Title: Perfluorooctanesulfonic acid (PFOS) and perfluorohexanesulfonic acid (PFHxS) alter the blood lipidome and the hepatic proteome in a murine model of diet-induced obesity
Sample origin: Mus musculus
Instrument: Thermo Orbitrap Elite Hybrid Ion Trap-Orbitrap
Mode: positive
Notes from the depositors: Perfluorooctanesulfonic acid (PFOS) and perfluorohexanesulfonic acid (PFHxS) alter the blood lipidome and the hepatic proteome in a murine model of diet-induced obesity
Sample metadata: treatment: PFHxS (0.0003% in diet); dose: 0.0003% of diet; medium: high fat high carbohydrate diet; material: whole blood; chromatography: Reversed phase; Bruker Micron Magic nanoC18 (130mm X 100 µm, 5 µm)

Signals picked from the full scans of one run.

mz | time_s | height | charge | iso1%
725.161 | 2363 | 3.3e3 | - | -
693.474 | 2363 | 3.2e3 | - | -
668.175 | 2363 | 3.2e3 | - | -
461.951 | 2363 | 3.1e3 | - | -
800.182 | 2363 | 3.0e3 | - | -
644.492 | 2363 | 2.6e3 | - | -
487.351 | 2363 | 2.3e3 | - | -
544.339 | 2363 | 2.1e3 | - | -
727.142 | 2363 | 2.1e3 | - | -
688.519 | 2363 | 2.1e3 | - | -
470.088 | 2363 | 2.1e3 | - | -
466.129 | 2363 | 2.0e3 | - | -
457.083 | 2363 | 2.0e3 | - | -
772.620 | 2363 | 1.9e3 | - | -
600.467 | 2363 | 1.9e3 | - | -
355.508 | 2363 | 1.8e3 | - | -
627.467 | 2363 | 1.8e3 | - | -
501.086 | 2363 | 1.8e3 | - | -
462.298 | 2363 | 1.7e3 | - | -
355.556 | 2363 | 1.7e3 | - | -
355.444 | 2363 | 1.6e3 | - | -
439.203 | 2363 | 1.6e3 | - | -
397.310 | 2363 | 1.5e3 | - | -
386.306 | 2363 | 1.5e3 | - | -
732.549 | 2363 | 1.3e3 | - | -
354.782 | 2363 | 1.3e3 | - | -
402.988 | 2363 | 1.3e3 | - | -
711.126 | 2363 | 1.3e3 | - | -
739.649 | 2363 | 1.2e3 | - | -
441.104 | 2363 | 1.2e3 | - | -
354.794 | 2363 | 1.2e3 | - | -
361.234 | 2368 | 2.2e3 | - | -
396.068 | 2368 | 1.7e3 | - | -
355.421 | 2371 | 1.3e3 | - | -
383.204 | 2376 | 9.3e3 | 1 | 20
355.417 | 2376 | 1.7e3 | - | -
355.430 | 2377 | 1.3e3 | - | -
429.319 | 2379 | 1.0e4 | 1 | 24
473.344 | 2379 | 8.8e3 | 1 | 33
397.079 | 2379 | 8.0e3 | 1 | 18
517.370 | 2379 | 6.6e3 | 1 | 31
360.066 | 2379 | 2.4e3 | - | -
354.803 | 2379 | 2.1e3 | - | -
354.726 | 2379 | 2.0e3 | - | -
495.389 | 2379 | 1.9e3 | - | -
355.571 | 2379 | 1.9e3 | - | -
355.436 | 2379 | 1.7e3 | - | -
469.312 | 2379 | 1.7e3 | - | -
546.080 | 2379 | 1.7e3 | - | -
355.494 | 2379 | 1.6e3 | - | -
354.758 | 2379 | 1.5e3 | - | -
816.574 | 2379 | 1.5e3 | - | -
354.602 | 2379 | 1.4e3 | - | -
375.251 | 2379 | 1.4e3 | - | -
427.282 | 2379 | 1.3e3 | - | -
354.572 | 2379 | 1.2e3 | - | -
512.415 | 2379 | 1.1e3 | - | -
950.218 | 2379 | 1.1e3 | - | -
544.106 | 2382 | 1.9e3 | - | -
354.585 | 2382 | 1.6e3 | - | -
355.565 | 2382 | 1.3e3 | - | -
429.219 | 2384 | 1.5e4 | 1 | 35
400.343 | 2384 | 1.3e4 | 1 | 14
399.272 | 2384 | 8.8e3 | 1 | 22
426.358 | 2384 | 8.4e3 | 1 | 21
443.298 | 2384 | 7.7e3 | - | -
385.293 | 2384 | 7.6e3 | 1 | 27
522.136 | 2384 | 5.4e3 | - | -
355.453 | 2384 | 3.8e3 | - | -
575.104 | 2384 | 3.7e3 | 1 | 30
354.685 | 2384 | 3.6e3 | - | -
355.459 | 2384 | 3.5e3 | - | -
364.082 | 2384 | 3.4e3 | - | -
354.678 | 2384 | 3.1e3 | - | -
425.267 | 2384 | 2.9e3 | - | -
354.806 | 2384 | 2.7e3 | - | -
355.530 | 2384 | 2.7e3 | - | -
355.403 | 2384 | 2.6e3 | - | -
354.715 | 2384 | 2.5e3 | - | -
807.458 | 2384 | 2.5e3 | - | -
523.132 | 2384 | 2.5e3 | - | -
354.629 | 2384 | 2.4e3 | - | -
354.651 | 2384 | 2.4e3 | - | -
354.787 | 2384 | 2.3e3 | - | -
355.490 | 2384 | 2.3e3 | - | -
354.659 | 2384 | 2.3e3 | - | -
355.537 | 2384 | 2.2e3 | - | -
355.422 | 2384 | 2.1e3 | - | -
354.193 | 2384 | 2.1e3 | - | -
355.466 | 2384 | 2.1e3 | - | -
354.742 | 2384 | 2.1e3 | - | -
479.351 | 2384 | 2.0e3 | - | -
354.646 | 2384 | 2.0e3 | - | -
383.243 | 2384 | 2.0e3 | - | -
354.766 | 2384 | 2.0e3 | - | -
355.323 | 2384 | 2.0e3 | - | -
361.060 | 2384 | 2.0e3 | - | -
355.379 | 2384 | 1.9e3 | - | -
355.551 | 2384 | 1.9e3 | - | -
355.607 | 2384 | 1.9e3 | - | -
355.338 | 2384 | 1.7e3 | - | -
355.351 | 2384 | 1.7e3 | - | -
379.122 | 2384 | 1.6e3 | - | -
355.523 | 2384 | 1.6e3 | - | -
413.290 | 2384 | 1.5e3 | - | -
425.110 | 2384 | 1.5e3 | - | -
354.654 | 2384 | 1.5e3 | - | -
543.099 | 2384 | 1.5e3 | - | -
355.542 | 2384 | 1.5e3 | - | -
448.100 | 2384 | 1.5e3 | - | -
768.544 | 2384 | 1.5e3 | - | -
478.329 | 2384 | 1.4e3 | - | -
354.595 | 2384 | 1.4e3 | - | -
456.121 | 2384 | 1.4e3 | - | -
354.749 | 2384 | 1.3e3 | - | -
354.579 | 2384 | 1.3e3 | - | -
411.288 | 2384 | 1.3e3 | - | -
355.579 | 2384 | 1.2e3 | - | -
355.365 | 2384 | 1.2e3 | - | -
355.394 | 2386 | 1.3e3 | - | -
763.431 | 2388 | 2.6e3 | - | -
719.405 | 2390 | 3.3e3 | - | -
675.378 | 2395 | 5.0e3 | - | -
874.572 | 2395 | 2.7e3 | - | -
769.493 | 2397 | 9.2e3 | 1 | 51
791.474 | 2397 | 7.0e3 | 1 | 37
813.519 | 2397 | 6.7e3 | 1 | 49
786.520 | 2397 | 6.3e3 | 1 | 47
631.352 | 2397 | 6.2e3 | - | -
747.448 | 2397 | 6.0e3 | 1 | 39
742.493 | 2397 | 5.1e3 | 1 | 41
830.546 | 2397 | 5.0e3 | 1 | 44
835.501 | 2397 | 4.9e3 | 1 | 35
587.326 | 2397 | 4.3e3 | - | -
857.545 | 2397 | 4.1e3 | - | -
543.300 | 2397 | 2.7e3 | - | -
355.429 | 2397 | 1.4e3 | - | -
354.694 | 2397 | 1.2e3 | - | -
725.467 | 2401 | 8.6e3 | 1 | 48
681.440 | 2401 | 6.3e3 | 1 | 43
424.264 | 2401 | 6.1e3 | - | -
703.422 | 2401 | 5.2e3 | - | -
659.396 | 2401 | 4.9e3 | 1 | 36
425.288 | 2401 | 3.9e3 | - | -
394.162 | 2401 | 3.8e3 | - | -
698.467 | 2401 | 3.6e3 | - | -
538.148 | 2401 | 2.9e3 | - | -
354.637 | 2401 | 1.5e3 | - | -
355.357 | 2401 | 1.1e3 | - | -
355.397 | 2403 | 1.1e3 | - | -
354.687 | 2403 | 1.1e3 | - | -
615.370 | 2404 | 3.4e3 | - | -
521.117 | 2407 | 2.4e4 | - | -
707.167 | 2407 | 1.2e4 | - | -
353.344 | 2407 | 1.2e4 | - | -
537.148 | 2407 | 8.3e3 | - | -
471.060 | 2407 | 6.3e3 | - | -
494.323 | 2407 | 5.6e3 | 1 | 30
765.155 | 2407 | 5.5e3 | - | -
529.137 | 2407 | 4.7e3 | 1 | 36
630.190 | 2407 | 4.0e3 | - | -
375.101 | 2407 | 4.0e3 | - | -
638.108 | 2407 | 3.8e3 | 1 | 44
729.498 | 2407 | 3.8e3 | - | -
639.627 | 2407 | 3.5e3 | - | -
930.224 | 2407 | 3.2e3 | - | -
751.479 | 2407 | 3.2e3 | - | -
746.524 | 2407 | 3.1e3 | - | -
381.315 | 2407 | 3.1e3 | - | -
795.506 | 2407 | 2.9e3 | - | -
355.334 | 2407 | 2.3e3 | - | -
354.611 | 2407 | 2.3e3 | - | -
469.147 | 2407 | 2.2e3 | - | -
354.707 | 2407 | 2.2e3 | - | -
532.117 | 2407 | 2.1e3 | - | -
858.204 | 2407 | 2.1e3 | - | -
476.313 | 2407 | 1.7e3 | - | -
783.165 | 2407 | 1.5e3 | - | -
772.620 | 2407 | 1.4e3 | - | -
655.122 | 2407 | 1.4e3 | - | -
612.181 | 2407 | 1.3e3 | - | -
711.111 | 2407 | 1.3e3 | - | -
707.453 | 2412 | 4.4e3 | - | -
685.471 | 2412 | 2.9e3 | - | -
702.498 | 2412 | 2.4e3 | - | -
570.236 | 2412 | 1.6e3 | - | -
354.338 | 2412 | 1.2e3 | - | -
407.201 | 2414 | 1.7e4 | 1 | 24
663.427 | 2414 | 5.3e3 | - | -
641.445 | 2414 | 1.6e3 | - | -
575.375 | 2419 | 7.0e3 | 1 | 33
619.401 | 2419 | 6.6e3 | - | -
369.125 | 2419 | 6.3e3 | - | -
441.104 | 2419 | 1.4e3 | - | -
413.290 | 2419 | 1.3e3 | - | -
485.360 | 2419 | 1.2e3 | - | -
368.389 | 2419 | 1.1e3 | - | -
531.349 | 2422 | 6.8e3 | - | -
418.996 | 2424 | 3.3e4 | - | -
998.287 | 2424 | 2.6e4 | 1 | 94
